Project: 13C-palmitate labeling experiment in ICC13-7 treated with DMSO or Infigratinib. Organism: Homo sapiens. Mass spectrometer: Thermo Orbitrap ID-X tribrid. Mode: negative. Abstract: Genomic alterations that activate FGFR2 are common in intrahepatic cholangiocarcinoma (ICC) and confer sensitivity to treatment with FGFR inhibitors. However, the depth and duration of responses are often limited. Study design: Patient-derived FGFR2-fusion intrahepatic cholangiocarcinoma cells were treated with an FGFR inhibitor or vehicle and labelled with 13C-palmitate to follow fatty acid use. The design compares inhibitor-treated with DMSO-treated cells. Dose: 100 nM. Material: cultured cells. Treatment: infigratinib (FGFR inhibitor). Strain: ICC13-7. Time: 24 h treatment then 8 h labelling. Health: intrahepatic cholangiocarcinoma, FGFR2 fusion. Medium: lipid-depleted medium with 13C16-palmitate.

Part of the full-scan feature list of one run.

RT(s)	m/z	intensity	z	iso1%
10	202.079	1.1e5	-	-
20	202.079	1.1e5	-	-
31	202.079	1.1e5	-	-
39	202.079	1.1e5	-	-
55	202.079	1.1e5	-	-
65	161.914	1.5e6	-	-
65	188.939	9.9e5	1	2
65	100.986	8.1e5	-	-
65	115.921	1.6e5	1	3
65	180.926	9.2e4	-	-
66	134.895	1.2e6	1	4
66	116.928	9.7e5	1	0
66	161.914	8.7e5	-	-
66	175.043	3.9e5	-	-
66	166.957	3.7e5	-	-
66	144.975	1.8e5	1	3
66	141.924	1.6e5	-	-
66	162.914	1.4e5	1	8
69	114.934	1.3e5	-	-
70	188.939	4.8e5	-	-
70	166.957	2.4e5	-	-
70	115.921	8.5e4	1	9
71	146.966	4.4e5	-	-
71	161.914	3.8e5	-	-
71	136.892	1.5e5	-	-
73	134.895	1.0e6	-	-
74	146.966	8.5e5	-	-
74	175.043	6.2e5	1	2
74	117.929	3.7e5	1	7
74	141.924	1.8e5	-	-
75	76.970	1.2e6	-	-
75	134.895	1.2e6	-	-
75	82.954	1.0e6	-	-
75	135.945	1.2e5	-	-
76	136.892	5.0e5	-	-
76	114.934	1.7e5	-	-
76	122.967	1.4e5	-	-
78	134.895	1.3e6	-	-
78	146.966	5.7e5	-	-
78	207.069	2.6e5	-	-
